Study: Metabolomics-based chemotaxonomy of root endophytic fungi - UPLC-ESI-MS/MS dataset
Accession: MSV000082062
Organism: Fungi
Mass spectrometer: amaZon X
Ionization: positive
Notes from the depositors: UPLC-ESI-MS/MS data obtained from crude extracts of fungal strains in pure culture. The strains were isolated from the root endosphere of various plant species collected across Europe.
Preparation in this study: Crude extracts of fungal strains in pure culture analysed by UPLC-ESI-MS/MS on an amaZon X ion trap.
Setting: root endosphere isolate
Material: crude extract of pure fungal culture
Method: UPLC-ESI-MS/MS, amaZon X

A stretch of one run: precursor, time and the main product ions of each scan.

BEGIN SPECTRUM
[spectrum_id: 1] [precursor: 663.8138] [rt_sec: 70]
Mass	Relative intensity
607.316	100
551.223	57
552.185	39
608.405	26
495.120	18
608.216	16
496.086	15
512.772	14
257.897	9
552.298	8
397.117	8
642.336	7
550.710	7
552.529	7
380.897	6
606.241	6
496.276	5
607.695	5
END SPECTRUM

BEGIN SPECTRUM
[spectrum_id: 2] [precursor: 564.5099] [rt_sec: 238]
Mass	Relative intensity
547.109	100
548.227	32
264.897	11
353.961	10
459.023	8
309.866	6
503.163	5
504.155	5
283.082	4
END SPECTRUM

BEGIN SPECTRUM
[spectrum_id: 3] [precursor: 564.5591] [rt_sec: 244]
Mass	Relative intensity
547.255	100
548.298	61
308.835	31
242.928	28
527.023	23
546.496	22
491.772	18
417.928	17
322.084	16
546.178	16
544.085	14
516.803	13
296.209	12
253.991	12
529.119	12
530.209	10
521.005	10
528.241	10
END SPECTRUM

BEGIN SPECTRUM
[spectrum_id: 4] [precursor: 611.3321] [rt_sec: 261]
Mass	Relative intensity
317.974	100
477.809	84
316.985	81
471.899	76
589.377	49
591.132	47
575.992	44
562.053	43
455.115	43
249.147	43
348.897	42
592.272	39
497.834	36
196.959	33
280.959	33
363.802	32
559.584	32
190.959	29
END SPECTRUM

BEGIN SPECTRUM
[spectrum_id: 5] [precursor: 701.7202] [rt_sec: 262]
Mass	Relative intensity
683.396	100
588.315	77
475.154	63
684.446	48
457.149	36
362.076	27
570.220	27
476.129	22
685.465	20
589.374	19
344.036	11
458.246	10
380.044	9
248.976	9
363.097	5
571.261	5
682.065	5
606.314	4
END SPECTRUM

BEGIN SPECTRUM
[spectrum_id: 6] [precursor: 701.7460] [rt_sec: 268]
Mass	Relative intensity
362.052	100
588.371	94
683.202	84
666.114	81
475.094	76
651.959	73
588.185	63
683.565	62
636.287	55
611.148	49
684.396	47
605.215	40
680.566	38
361.116	37
442.867	35
685.498	35
607.397	34
456.981	34
END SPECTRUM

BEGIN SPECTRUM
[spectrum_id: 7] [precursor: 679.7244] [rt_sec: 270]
Mass	Relative intensity
661.450	100
643.117	46
566.209	34
661.057	32
650.285	31
662.465	29
550.897	29
623.022	27
449.897	27
588.147	26
647.303	25
607.305	23
657.210	23
547.209	23
662.073	23
388.022	23
659.200	22
435.146	21
END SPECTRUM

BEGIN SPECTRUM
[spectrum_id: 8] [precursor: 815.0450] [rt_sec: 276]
Mass	Relative intensity
588.298	100
796.499	95
475.169	79
797.523	77
701.467	69
457.115	44
493.167	42
702.438	37
684.474	37
380.010	35
796.706	35
798.425	32
476.138	30
570.327	29
607.313	27
683.406	27
571.256	24
798.623	23
END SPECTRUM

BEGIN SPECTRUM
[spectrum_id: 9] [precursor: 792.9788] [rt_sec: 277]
Mass	Relative intensity
774.545	100
775.516	80
661.410	57
435.127	44
322.090	39
548.258	30
662.472	27
510.033	16
549.426	12
549.175	11
776.510	10
715.900	10
757.118	9
436.195	9
689.022	8
710.960	8
679.526	8
759.866	8
END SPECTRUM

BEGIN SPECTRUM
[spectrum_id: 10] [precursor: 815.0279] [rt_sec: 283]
Mass	Relative intensity
797.527	100
475.205	91
796.484	84
622.147	82
701.352	78
757.116	72
570.247	70
362.080	54
725.084	40
708.084	40
549.553	35
512.710	33
249.034	33
486.741	33
794.954	32
761.335	30
798.604	30
683.466	28
END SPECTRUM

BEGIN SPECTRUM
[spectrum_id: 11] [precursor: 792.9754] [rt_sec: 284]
Mass	Relative intensity
774.569	100
756.709	52
661.389	46
775.572	38
546.929	36
490.928	30
415.960	29
698.867	28
470.303	28
703.085	26
619.142	25
775.372	24
551.209	23
773.991	22
608.084	20
662.449	20
755.090	19
755.401	17
END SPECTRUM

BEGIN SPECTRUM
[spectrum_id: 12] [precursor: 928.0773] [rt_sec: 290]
Mass	Relative intensity
909.612	100
606.234	72
797.640	71
910.735	64
891.315	48
570.428	40
614.932	40
865.053	40
362.084	39
784.366	39
813.525	39
792.084	38
721.478	37
890.050	36
524.133	35
682.712	35
756.428	34
796.546	32
END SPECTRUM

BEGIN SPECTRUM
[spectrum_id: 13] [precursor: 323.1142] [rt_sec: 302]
Mass	Relative intensity
196.943	100
302.960	60
290.897	46
306.053	17
275.923	5
END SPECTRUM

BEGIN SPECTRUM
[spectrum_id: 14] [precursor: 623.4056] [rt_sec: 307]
Mass	Relative intensity
606.439	100
606.163	81
603.216	75
528.996	65
576.604	59
325.147	58
516.897	55
452.772	49
351.042	44
320.954	44
586.147	41
509.149	40
579.246	39
416.959	38
567.929	37
527.054	34
612.682	33
572.084	32
END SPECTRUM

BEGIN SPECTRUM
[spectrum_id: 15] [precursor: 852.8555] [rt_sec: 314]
Mass	Relative intensity
706.451	100
707.420	39
398.219	23
708.416	8
706.723	8
380.224	4
END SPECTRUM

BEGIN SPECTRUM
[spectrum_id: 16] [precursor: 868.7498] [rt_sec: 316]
Mass	Relative intensity
706.367	100
398.184	84
723.420	53
722.341	52
707.401	22
724.415	16
850.390	15
560.347	15
399.152	14
708.338	12
836.522	11
530.803	8
722.445	8
569.962	7
839.179	7
671.022	5
832.622	5
623.617	5
END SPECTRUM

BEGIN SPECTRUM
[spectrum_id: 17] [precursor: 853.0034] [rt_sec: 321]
Mass	Relative intensity
706.435	100
707.404	37
398.153	27
708.394	13
399.222	5
END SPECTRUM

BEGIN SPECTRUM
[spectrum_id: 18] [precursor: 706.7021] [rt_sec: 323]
Mass	Relative intensity
560.286	100
398.143	44
561.310	35
399.172	10
380.142	5
562.273	4
END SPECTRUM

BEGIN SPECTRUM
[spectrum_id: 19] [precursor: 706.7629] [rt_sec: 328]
Mass	Relative intensity
560.202	100
398.164	48
689.261	32
688.420	28
674.235	27
645.200	20
561.226	20
686.211	20
528.241	18
598.878	16
456.866	15
642.237	14
644.212	14
688.091	13
660.116	13
662.780	12
704.365	12
631.272	12
END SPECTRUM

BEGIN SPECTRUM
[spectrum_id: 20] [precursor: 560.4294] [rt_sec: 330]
Mass	Relative intensity
280.961	100
245.065	91
398.021	50
226.976	48
216.978	38
541.216	38
198.953	38
477.929	37
188.911	32
542.625	30
524.054	30
471.960	30
398.204	30
524.867	29
167.053	29
442.025	28
378.866	27
263.024	27
END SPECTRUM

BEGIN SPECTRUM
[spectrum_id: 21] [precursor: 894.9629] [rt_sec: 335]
Mass	Relative intensity
706.396	100
834.504	83
748.508	78
734.344	45
707.470	39
398.159	32
876.286	23
749.439	22
706.631	17
835.483	17
878.432	15
595.065	15
762.550	14
608.022	13
877.199	13
804.145	11
735.196	10
892.366	9
END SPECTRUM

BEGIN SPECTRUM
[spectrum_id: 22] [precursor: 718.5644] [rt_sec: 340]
Mass	Relative intensity
385.962	100
386.986	44
367.945	23
383.952	11
700.206	10
388.936	10
701.105	9
548.907	8
681.165	8
390.003	7
391.066	7
366.956	7
354.991	7
368.978	6
387.922	6
709.116	6
474.742	6
675.156	5
END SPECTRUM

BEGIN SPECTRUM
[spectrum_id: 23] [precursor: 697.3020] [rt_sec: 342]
Mass	Relative intensity
386.055	100
677.099	87
679.190	81
386.930	79
677.957	51
660.088	38
336.874	36
387.900	34
678.262	30
454.709	28
383.147	28
695.228	27
367.925	27
355.012	27
563.897	27
616.050	26
670.929	25
662.179	23
END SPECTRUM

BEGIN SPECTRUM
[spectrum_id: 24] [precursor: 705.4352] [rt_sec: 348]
Mass	Relative intensity
580.053	100
468.976	70
581.030	56
660.138	31
400.867	27
659.927	19
469.894	16
685.075	16
288.982	15
290.957	15
425.804	12
687.180	12
614.166	12
688.055	11
582.087	11
307.005	11
686.073	11
668.055	10
END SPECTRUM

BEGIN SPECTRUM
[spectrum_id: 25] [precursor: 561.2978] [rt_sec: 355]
Mass	Relative intensity
245.000	100
263.019	62
199.019	59
280.990	51
227.044	28
280.744	22
281.970	14
185.060	14
246.008	12
216.994	10
209.010	9
201.024	8
167.137	7
163.116	6
281.342	6
188.968	6
157.003	5
263.238	5
END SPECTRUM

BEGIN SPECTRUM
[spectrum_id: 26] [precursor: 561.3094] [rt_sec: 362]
Mass	Relative intensity
245.021	100
280.973	78
199.051	66
263.019	59
217.033	24
227.004	23
185.020	20
173.063	12
157.070	11
200.089	10
188.960	8
171.074	6
246.023	6
209.011	6
201.051	6
181.026	6
161.078	6
281.947	5
END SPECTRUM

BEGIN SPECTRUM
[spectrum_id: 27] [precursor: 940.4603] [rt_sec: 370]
Mass	Relative intensity
614.163	100
894.363	71
660.146	58
892.392	24
596.108	18
893.427	12
615.120	12
333.932	12
661.168	11
612.160	11
658.153	10
315.928	8
317.905	7
659.188	6
659.664	6
613.110	6
660.630	5
379.906	5
END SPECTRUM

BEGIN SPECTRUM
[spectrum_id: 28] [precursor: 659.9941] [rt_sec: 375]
Mass	Relative intensity
614.091	100
612.064	35
333.873	20
317.822	18
596.058	13
623.225	9
612.997	9
625.169	8
643.287	8
642.118	8
379.864	7
615.171	7
289.789	7
282.708	7
513.970	7
371.923	7
613.468	7
632.132	7
END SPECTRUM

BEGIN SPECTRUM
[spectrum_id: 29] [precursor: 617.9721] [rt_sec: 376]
Mass	Relative intensity
598.068	100
599.178	83
600.129	81
601.141	40
336.830	36
275.987	35
317.834	35
335.870	35
298.086	31
571.705	31
389.928	30
320.910	30
581.044	29
438.473	28
339.135	25
572.119	25
337.952	25
305.897	25
END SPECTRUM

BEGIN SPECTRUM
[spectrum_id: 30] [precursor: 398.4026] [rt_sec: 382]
Mass	Relative intensity
378.868	100
326.209	80
380.459	69
333.865	40
130.834	35
185.147	31
382.020	20
228.958	20
307.272	19
157.114	16
183.082	15
144.861	9
302.017	9
379.987	7
END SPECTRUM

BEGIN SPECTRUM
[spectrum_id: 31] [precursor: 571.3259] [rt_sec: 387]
Mass	Relative intensity
286.041	100
553.134	33
527.131	28
554.161	23
434.085	18
412.803	18
481.210	18
552.353	18
551.950	17
511.048	15
556.084	15
287.835	14
203.928	13
512.085	13
297.959	12
193.834	12
320.924	12
318.960	11
END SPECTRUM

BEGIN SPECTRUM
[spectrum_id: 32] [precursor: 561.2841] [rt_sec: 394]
Mass	Relative intensity
244.982	100
199.029	88
280.950	87
185.072	26
262.918	24
226.998	14
217.094	13
200.017	13
246.019	12
280.247	11
157.059	10
282.017	6
227.967	6
159.176	6
182.993	6
543.050	6
157.951	5
172.981	5
END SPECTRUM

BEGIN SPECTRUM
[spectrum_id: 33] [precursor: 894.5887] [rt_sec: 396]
Mass	Relative intensity
614.111	100
596.143	18
612.143	18
615.079	10
317.892	9
597.162	8
333.888	8
578.087	8
271.879	5
540.079	5
END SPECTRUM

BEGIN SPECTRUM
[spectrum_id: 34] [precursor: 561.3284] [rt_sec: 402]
Mass	Relative intensity
279.023	100
244.943	40
542.198	39
280.050	37
262.996	36
544.137	23
280.785	22
303.056	21
181.928	17
199.148	15
216.978	13
512.959	13
201.022	12
541.204	12
401.397	12
227.004	11
170.928	11
541.027	11
END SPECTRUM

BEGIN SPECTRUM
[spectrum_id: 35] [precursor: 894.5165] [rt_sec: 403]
Mass	Relative intensity
596.083	100
876.206	93
875.229	90
615.184	87
847.321	79
545.428	75
767.910	72
586.202	69
859.227	61
722.054	58
587.095	56
876.534	54
508.616	54
547.997	53
848.336	52
874.426	51
524.022	49
552.178	47
END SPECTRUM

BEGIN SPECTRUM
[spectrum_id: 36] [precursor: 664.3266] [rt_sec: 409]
Mass	Relative intensity
551.146	100
552.171	57
607.394	37
495.170	33
550.876	32
561.272	31
608.254	29
507.986	29
607.159	25
646.278	23
549.368	22
348.053	22
612.084	21
514.866	20
618.241	19
496.041	19
522.491	18
647.275	18
END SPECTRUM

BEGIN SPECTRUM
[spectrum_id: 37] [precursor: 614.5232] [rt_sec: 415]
Mass	Relative intensity
596.189	100
315.869	81
597.061	45
317.892	43
333.856	38
289.880	22
316.805	19
532.073	19
594.131	15
550.116	14
318.951	14
579.110	13
533.023	12
510.022	10
552.047	10
195.918	9
578.188	9
314.883	9
END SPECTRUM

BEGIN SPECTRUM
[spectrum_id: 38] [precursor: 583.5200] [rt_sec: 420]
Mass	Relative intensity
317.895	100
319.891	67
289.927	38
301.990	36
303.055	33
565.174	19
566.243	18
191.897	17
368.019	17
226.053	17
564.330	13
315.834	13
318.899	13
379.953	12
229.897	12
213.851	12
550.547	11
563.112	11
END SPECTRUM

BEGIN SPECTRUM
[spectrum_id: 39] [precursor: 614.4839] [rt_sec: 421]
Mass	Relative intensity
585.028	100
596.073	94
597.031	83
580.197	83
571.221	79
494.693	70
578.046	65
472.461	65
594.205	58
349.021	58
559.148	55
567.740	53
216.990	50
482.053	47
299.709	45
394.758	45
286.991	45
489.960	42
END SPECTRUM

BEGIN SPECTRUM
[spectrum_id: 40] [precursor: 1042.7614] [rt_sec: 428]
Mass	Relative intensity
1006.623	100
1022.276	99
732.305	79
977.033	77
1023.076	73
988.296	72
949.120	71
755.991	70
1009.647	70
1005.284	67
1024.495	67
758.022	64
993.459	63
954.960	61
1006.397	59
1023.501	59
583.803	56
345.928	55
END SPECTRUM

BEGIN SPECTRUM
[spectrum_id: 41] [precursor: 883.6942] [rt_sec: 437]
Mass	Relative intensity
429.083	100
591.141	35
865.271	22
864.978	16
863.324	15
410.997	15
864.407	14
875.897	14
591.384	14
430.163	13
364.338	13
863.087	13
835.159	10
864.190	10
601.336	10
747.250	9
675.928	9
848.340	9
END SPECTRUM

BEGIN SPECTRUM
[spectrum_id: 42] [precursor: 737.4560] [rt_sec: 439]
Mass	Relative intensity
591.266	100
646.053	92
719.351	69
710.116	60
411.057	57
616.276	56
429.147	52
592.100	51
370.365	49
704.197	48
561.866	43
717.304	41
623.303	41
717.016	40
458.959	40
678.242	39
692.365	38
355.772	38
END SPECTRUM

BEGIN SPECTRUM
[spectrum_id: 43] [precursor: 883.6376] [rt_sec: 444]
Mass	Relative intensity
429.073	100
591.176	35
441.116	27
436.903	24
737.368	23
864.223	23
430.095	23
723.959	22
846.085	21
622.959	20
823.055	18
845.414	15
847.277	15
818.062	14
843.254	14
637.273	13
863.015	13
833.459	12
END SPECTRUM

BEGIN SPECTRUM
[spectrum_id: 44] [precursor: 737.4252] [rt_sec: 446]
Mass	Relative intensity
717.254	100
719.369	98
430.208	76
591.251	52
325.053	47
726.894	46
718.325	41
429.194	38
437.007	37
387.928	37
425.066	37
699.428	36
720.209	36
672.710	35
470.147	34
712.210	34
614.241	33
675.004	33
END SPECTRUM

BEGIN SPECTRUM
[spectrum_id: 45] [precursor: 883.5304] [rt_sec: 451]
Mass	Relative intensity
779.429	100
846.181	88
723.085	79
453.070	70
771.178	69
865.608	66
463.990	66
863.442	64
518.897	64
749.805	63
379.772	62
864.183	60
296.991	60
809.191	58
753.209	58
847.479	51
866.362	51
823.245	47
END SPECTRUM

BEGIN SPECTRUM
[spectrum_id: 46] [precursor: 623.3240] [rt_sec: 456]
Mass	Relative intensity
484.843	100
604.208	83
534.865	64
546.895	62
442.967	60
513.336	56
282.902	55
511.116	54
620.116	52
534.182	52
548.178	51
594.209	51
557.116	44
340.929	41
621.178	40
606.168	38
605.959	38
309.803	34
END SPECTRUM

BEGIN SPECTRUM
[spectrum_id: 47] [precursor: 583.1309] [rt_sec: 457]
Mass	Relative intensity
300.961	100
438.053	88
562.960	81
303.162	74
564.228	73
565.286	72
520.834	70
320.963	70
496.116	63
520.210	62
565.031	61
378.865	59
491.959	57
545.021	57
566.056	52
539.084	51
422.053	50
537.990	50
END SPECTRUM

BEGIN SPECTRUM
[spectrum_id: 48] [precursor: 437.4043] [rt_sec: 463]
Mass	Relative intensity
302.907	100
363.334	16
389.069	14
344.931	13
390.685	9
376.954	8
254.928	8
417.960	7
389.866	7
418.971	6
136.865	6
304.959	5
304.016	5
168.959	5
228.928	4
END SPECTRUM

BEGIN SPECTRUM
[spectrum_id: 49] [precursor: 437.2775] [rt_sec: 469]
Mass	Relative intensity
302.982	100
418.073	70
416.960	47
303.803	47
391.897	36
389.116	36
377.865	34
420.115	30
282.959	27
263.058	24
358.010	23
377.015	22
400.928	20
391.052	20
349.897	19
214.859	17
419.103	17
262.865	16
END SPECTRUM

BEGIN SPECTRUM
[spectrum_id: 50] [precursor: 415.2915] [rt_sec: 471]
Mass	Relative intensity
119.013	100
278.803	56
169.834	34
398.772	20
168.959	19
396.990	18
300.834	18
210.959	16
305.053	13
340.365	12
303.959	11
279.006	9
END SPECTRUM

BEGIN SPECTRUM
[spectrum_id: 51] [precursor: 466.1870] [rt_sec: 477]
Mass	Relative intensity
229.919	100
230.992	30
228.037	26
432.115	22
310.022	20
351.023	19
203.865	13
416.087	13
435.272	13
445.897	12
230.199	12
267.897	10
211.839	10
396.115	9
447.240	9
424.775	9
410.865	9
433.835	9
END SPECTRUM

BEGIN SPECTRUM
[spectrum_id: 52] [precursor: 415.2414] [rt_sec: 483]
Mass	Relative intensity
119.064	100
133.002	19
294.946	18
397.055	13
276.995	12
127.008	9
246.898	8
120.040	6
278.953	6
258.970	4
END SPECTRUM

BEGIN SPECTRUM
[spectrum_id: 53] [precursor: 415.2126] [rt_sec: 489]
Mass	Relative intensity
119.077	100
294.909	43
396.979	28
133.010	18
120.041	11
278.918	8
246.867	6
398.213	6
117.959	5
276.837	4
END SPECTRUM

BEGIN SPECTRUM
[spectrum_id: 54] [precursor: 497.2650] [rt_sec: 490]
Mass	Relative intensity
415.838	100
416.039	85
479.097	53
415.049	51
462.122	37
330.990	32
437.091	29
461.240	27
478.208	26
446.897	26
272.897	26
420.967	22
478.867	21
414.772	21
468.928	19
343.022	19
421.119	17
476.866	15
END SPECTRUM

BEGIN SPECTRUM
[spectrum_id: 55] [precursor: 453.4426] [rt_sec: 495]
Mass	Relative intensity
355.928	100
320.866	78
165.209	77
257.865	65
267.147	53
418.021	49
436.931	46
133.115	44
310.835	42
202.865	38
424.147	38
347.896	36
441.117	34
322.145	25
309.989	20
216.087	19
326.895	18
301.803	18
END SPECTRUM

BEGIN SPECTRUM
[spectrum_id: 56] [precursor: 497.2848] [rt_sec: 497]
Mass	Relative intensity
479.118	100
282.835	90
462.805	86
326.959	62
383.928	61
221.022	55
367.058	47
263.053	42
455.054	39
414.959	36
461.147	34
264.803	34
296.928	33
379.210	32
366.834	32
437.084	29
415.928	24
318.865	24
END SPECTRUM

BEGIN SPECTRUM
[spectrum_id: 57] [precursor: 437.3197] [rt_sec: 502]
Mass	Relative intensity
302.932	100
303.890	35
417.052	17
369.053	11
231.022	9
247.928	8
419.147	8
159.053	7
298.835	6
377.865	5
END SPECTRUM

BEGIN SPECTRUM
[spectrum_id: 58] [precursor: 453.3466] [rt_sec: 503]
Mass	Relative intensity
387.959	100
391.772	93
264.991	68
433.136	58
327.772	54
412.804	52
335.022	51
179.022	43
310.115	39
254.897	38
165.084	38
322.053	36
284.053	34
416.052	31
201.959	30
294.047	25
242.864	22
212.052	19
END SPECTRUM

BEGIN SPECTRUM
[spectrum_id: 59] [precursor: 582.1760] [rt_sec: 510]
Mass	Relative intensity
554.135	100
565.257	17
318.926	15
317.998	15
301.921	13
273.869	11
526.999	11
564.045	10
459.053	10
278.902	9
317.766	9
362.803	8
553.751	8
547.201	8
493.197	8
288.927	7
555.062	7
331.772	6
END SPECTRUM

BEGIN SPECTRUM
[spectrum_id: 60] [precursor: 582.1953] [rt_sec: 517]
Mass	Relative intensity
563.198	100
320.934	86
554.214	80
317.853	72
418.975	72
523.147	68
304.022	67
562.085	60
290.923	57
255.876	57
287.111	52
526.224	50
260.991	50
525.084	50
375.043	46
337.928	45
299.974	42
527.022	36
END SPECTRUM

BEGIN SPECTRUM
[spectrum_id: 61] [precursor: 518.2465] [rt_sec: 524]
Mass	Relative intensity
500.171	100
471.819	44
501.059	35
305.990	34
183.996	31
461.053	25
499.109	21
241.897	21
343.959	19
499.806	19
461.898	16
386.928	15
407.928	15
380.959	15
356.147	14
426.991	14
432.053	14
207.084	14
END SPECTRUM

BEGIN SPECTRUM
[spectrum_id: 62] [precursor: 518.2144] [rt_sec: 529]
Mass	Relative intensity
471.986	100
318.934	43
481.075	42
366.959	41
434.775	40
241.116	40
154.959	36
280.865	34
162.991	32
328.022	31
473.023	30
500.101	29
314.990	26
429.022	25
252.959	25
317.991	22
489.522	21
469.803	20
END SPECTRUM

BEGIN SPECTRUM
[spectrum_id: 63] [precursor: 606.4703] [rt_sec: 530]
Mass	Relative intensity
588.156	100
424.945	49
589.215	47
249.067	45
426.007	43
463.977	37
298.050	26
569.996	26
443.179	22
513.179	21
570.148	21
570.377	19
586.153	17
587.640	16
587.359	15
517.062	14
358.272	14
250.115	14
END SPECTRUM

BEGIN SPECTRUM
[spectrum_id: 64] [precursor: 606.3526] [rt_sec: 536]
Mass	Relative intensity
586.144	100
484.366	83
425.026	60
238.990	57
376.178	51
482.122	49
545.118	48
489.095	45
456.977	43
263.773	42
589.147	42
572.115	42
571.090	39
422.742	38
250.022	36
426.966	36
587.099	35
569.085	34
END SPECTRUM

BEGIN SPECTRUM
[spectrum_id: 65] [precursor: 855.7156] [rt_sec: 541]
Mass	Relative intensity
619.113	100
731.266	45
730.209	41
620.129	25
288.912	24
732.229	20
400.890	14
837.359	13
838.342	13
659.033	12
507.144	10
352.919	9
577.083	8
601.192	8
350.951	7
713.170	7
525.112	7
841.180	7
END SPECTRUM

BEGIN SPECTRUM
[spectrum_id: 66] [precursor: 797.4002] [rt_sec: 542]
Mass	Relative intensity
312.710	100
666.147	90
725.403	77
760.344	77
778.111	74
779.346	72
286.928	66
785.831	65
749.183	62
501.022	61
642.150	59
258.991	57
693.534	50
277.928	49
518.711	48
598.679	45
705.191	43
649.397	42
END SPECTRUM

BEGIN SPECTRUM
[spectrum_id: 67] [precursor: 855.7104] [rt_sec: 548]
Mass	Relative intensity
853.598	100
619.156	40
731.106	38
730.242	34
836.289	31
526.991	24
660.083	22
537.459	22
620.138	20
604.275	19
853.744	17
734.178	15
467.838	14
635.022	14
818.292	14
788.085	14
687.069	13
570.992	13
END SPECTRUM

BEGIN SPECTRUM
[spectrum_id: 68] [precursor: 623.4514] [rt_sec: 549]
Mass	Relative intensity
604.173	100
495.126	65
423.009	62
606.225	50
477.028	47
559.174	46
368.980	43
551.150	38
604.740	36
510.991	33
551.555	33
605.199	33
569.094	32
585.834	31
364.116	31
300.209	27
441.835	27
606.002	26
END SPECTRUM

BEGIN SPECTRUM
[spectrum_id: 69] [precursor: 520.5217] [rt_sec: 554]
Mass	Relative intensity
502.185	100
503.204	32
183.957	23
END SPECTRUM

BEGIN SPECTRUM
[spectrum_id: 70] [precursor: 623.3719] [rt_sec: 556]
Mass	Relative intensity
621.355	100
419.034	51
469.047	51
349.005	42
423.109	40
369.938	35
600.004	33
603.013	31
604.336	31
427.867	31
313.022	29
443.241	28
476.838	27
598.553	26
603.239	25
354.904	24
606.178	23
377.741	22
END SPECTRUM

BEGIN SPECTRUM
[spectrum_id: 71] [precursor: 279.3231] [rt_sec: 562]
Mass	Relative intensity
135.107	100
208.033	70
149.001	63
139.025	52
121.009	50
188.976	44
166.981	40
191.092	40
193.053	35
130.950	33
154.961	24
169.022	22
192.209	19
159.053	18
247.115	17
145.053	17
139.182	14
117.022	14
END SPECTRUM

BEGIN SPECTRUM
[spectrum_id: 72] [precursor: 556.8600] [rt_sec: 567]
Mass	Relative intensity
279.034	100
469.070	24
473.397	22
539.011	19
539.294	17
537.342	15
339.178	13
201.116	12
470.366	11
518.524	10
510.990	9
433.898	9
358.866	9
510.306	9
441.053	8
370.834	8
230.053	8
282.959	7
END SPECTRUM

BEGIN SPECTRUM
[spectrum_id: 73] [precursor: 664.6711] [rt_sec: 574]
Mass	Relative intensity
647.336	100
277.056	17
648.348	16
607.298	14
321.062	11
551.189	10
535.150	7
603.295	7
END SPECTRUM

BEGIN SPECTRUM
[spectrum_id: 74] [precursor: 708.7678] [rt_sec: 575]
Mass	Relative intensity
691.331	100
277.069	22
692.313	19
535.147	17
692.551	16
579.167	14
691.037	13
471.120	12
609.496	12
321.024	11
574.747	11
690.700	10
427.959	10
567.647	9
210.804	8
604.361	8
299.113	8
670.148	7
END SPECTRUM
